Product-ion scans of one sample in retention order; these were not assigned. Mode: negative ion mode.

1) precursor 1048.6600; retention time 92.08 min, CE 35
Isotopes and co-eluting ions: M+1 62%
452.2443 9
706.3574 9
776.5459 6
794.5182 100
804.6244 4
812.4633 39
1012.7296 9
1030.5725 95

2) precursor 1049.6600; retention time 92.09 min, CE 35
452.4822 8
568.4440 4
706.3797 9
776.3984 10
777.5734 7
794.5328 86
795.5228 19
804.6652 5
812.5109 50
813.4471 16
1013.5613 5
1030.6360 100
1031.6198 56
1032.7075 18

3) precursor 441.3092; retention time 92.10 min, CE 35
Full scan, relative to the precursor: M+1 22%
299.2773 100
423.3363 13

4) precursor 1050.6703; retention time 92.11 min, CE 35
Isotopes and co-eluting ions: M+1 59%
452.3646 7
708.6691 18
1014.6066 14
1032.0562 14
1032.7302 100

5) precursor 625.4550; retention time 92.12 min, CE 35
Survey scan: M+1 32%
285.2803 5
299.3599 47
313.2871 30
423.4131 4
427.3186 11
441.2349 100
455.2726 92

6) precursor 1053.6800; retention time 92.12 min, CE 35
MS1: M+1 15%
709.6586 7
710.5964 10
1016.6134 12
1034.6671 100
1035.6416 29

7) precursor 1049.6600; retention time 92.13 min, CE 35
452.3955 13
665.5246 4
706.7617 8
776.6649 4
794.4794 100
795.5516 18
804.1942 4
812.4150 48
813.4924 6
873.8503 7
1014.7489 10
1030.6320 75
1031.5321 30
1032.7344 65

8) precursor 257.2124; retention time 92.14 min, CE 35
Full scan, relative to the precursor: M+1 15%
92.9495 8
94.8994 5
116.1245 26
126.0105 13
129.9710 54
167.1113 4
185.2230 65
197.1169 46
211.2055 100
212.2383 8
213.1449 56
223.1515 5
239.0337 74
241.0519 14

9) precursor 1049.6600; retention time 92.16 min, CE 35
470.4556 4
665.3588 5
707.5365 10
776.6042 6
777.4703 5
794.4945 63
795.5509 64
804.4780 4
812.4707 35
813.6041 29
918.5881 4
1013.5804 9
1030.5846 41
1031.6224 100
1032.6658 37

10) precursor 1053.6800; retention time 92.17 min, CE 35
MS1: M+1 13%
709.6022 7
710.5848 9
1016.6151 12
1017.6656 4
1034.6309 100
1035.7532 33

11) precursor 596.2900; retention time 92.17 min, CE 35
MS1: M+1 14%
223.0474 34
241.1053 61
241.9115 5
279.2303 36
280.3310 7
315.0613 100
316.1307 9
333.0854 15

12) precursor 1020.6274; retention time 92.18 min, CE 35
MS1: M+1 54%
452.4088 8
678.4989 5
776.5635 12
794.5265 100
812.5732 59
984.6403 7
1002.6660 88

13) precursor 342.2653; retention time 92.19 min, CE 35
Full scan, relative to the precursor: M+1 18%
254.3763 10
280.3992 7
298.2882 100

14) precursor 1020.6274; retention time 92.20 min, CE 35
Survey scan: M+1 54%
452.3693 5
678.5900 5
776.4899 14
794.5212 100
812.5398 51
984.5847 4
1002.5923 81

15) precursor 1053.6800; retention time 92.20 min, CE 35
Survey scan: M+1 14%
453.3695 4
709.5955 10
710.5535 13
711.5944 4
1016.5920 12
1017.7147 8
1034.0735 6
1034.6973 100
1035.7184 62

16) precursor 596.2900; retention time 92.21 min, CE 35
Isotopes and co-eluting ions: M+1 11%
222.9747 29
241.0732 62
259.1520 5
279.2543 31
280.3428 5
315.0833 100
316.1533 8
333.1872 11

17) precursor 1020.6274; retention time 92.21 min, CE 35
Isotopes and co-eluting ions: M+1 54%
452.3559 8
470.4001 4
678.4780 6
776.4845 14
777.5001 7
794.5383 100
795.4877 52
812.4988 57
813.5068 28
1002.5715 80
1003.5771 58

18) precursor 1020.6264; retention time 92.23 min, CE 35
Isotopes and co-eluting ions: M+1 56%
452.4649 5
470.3875 4
678.5293 5
776.4493 13
794.5261 100
812.6359 51
984.6150 5
1002.5962 77

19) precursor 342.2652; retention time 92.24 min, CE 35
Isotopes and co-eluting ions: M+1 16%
254.3154 11
280.3119 7
298.2611 100

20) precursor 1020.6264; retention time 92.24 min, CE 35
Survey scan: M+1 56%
452.4272 8
470.4100 5
678.5427 6
679.6451 5
776.4834 12
777.6060 10
794.5798 100
795.5438 67
812.5111 59
813.5573 37
1002.6398 68
1003.5945 69

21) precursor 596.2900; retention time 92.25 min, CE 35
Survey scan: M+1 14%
223.0859 28
241.0340 63
279.3109 36
280.3347 6
315.0568 100
316.1661 7
333.1801 11

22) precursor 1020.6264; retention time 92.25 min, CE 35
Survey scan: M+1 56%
452.3821 8
453.3028 5
680.5323 6
777.4844 6
778.5101 9
794.5178 21
795.5155 58
796.5413 55
812.7391 14
813.5720 26
814.5928 30
986.6526 11
1003.7202 45
1004.6636 100

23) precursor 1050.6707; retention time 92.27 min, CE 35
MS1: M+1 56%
339.2979 4
452.4220 7
708.5640 19
709.6051 9
794.4651 4
1014.6790 11
1015.6954 9
1032.6541 100
1033.6122 66

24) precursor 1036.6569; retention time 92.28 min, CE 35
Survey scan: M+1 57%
452.4438 9
694.5568 5
708.6033 8
1000.5852 10
1018.6252 100

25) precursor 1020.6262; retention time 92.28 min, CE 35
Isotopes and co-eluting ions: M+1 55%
452.4261 9
453.4451 4
470.4411 5
678.4958 5
679.5271 6
776.4849 14
777.5265 12
794.5210 100
795.5188 82
812.5463 59
813.5972 33
985.5652 6
1002.5962 68
1003.5968 86

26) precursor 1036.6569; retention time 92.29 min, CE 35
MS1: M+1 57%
339.2555 4
452.4267 10
694.6356 7
708.5839 9
794.5829 5
1000.5874 10
1001.6315 7
1018.6211 100
1019.6914 57

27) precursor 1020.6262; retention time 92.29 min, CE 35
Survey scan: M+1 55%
452.3943 8
453.4811 4
680.5534 4
776.5995 4
777.4772 9
778.5983 9
794.7026 27
795.5206 61
796.5336 47
812.5282 11
813.5415 37
814.5458 30
986.6339 8
1003.5571 54
1004.7268 100

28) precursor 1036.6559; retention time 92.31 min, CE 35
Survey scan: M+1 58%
452.3781 11
694.6066 10
708.6095 5
776.5510 5
794.5731 5
1000.5762 12
1018.5510 100

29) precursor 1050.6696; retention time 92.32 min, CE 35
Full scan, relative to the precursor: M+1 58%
339.3559 4
452.3713 8
708.5847 21
709.6650 14
794.5099 5
795.6141 5
796.5165 5
1014.6307 10
1015.6187 12
1032.6245 100
1033.6133 100

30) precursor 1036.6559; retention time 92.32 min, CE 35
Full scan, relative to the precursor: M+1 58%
339.2125 4
452.3815 11
694.6135 9
695.6362 4
708.5959 6
776.5065 5
794.4775 7
795.5145 4
1000.6067 8
1001.6600 8
1018.6608 100
1019.6233 87

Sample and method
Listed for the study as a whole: food metagenome, blank sample
MS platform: LTQ-FT (Thermo Fisher Scientific)
Sample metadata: food: Natto; organism: food metagenome
Study: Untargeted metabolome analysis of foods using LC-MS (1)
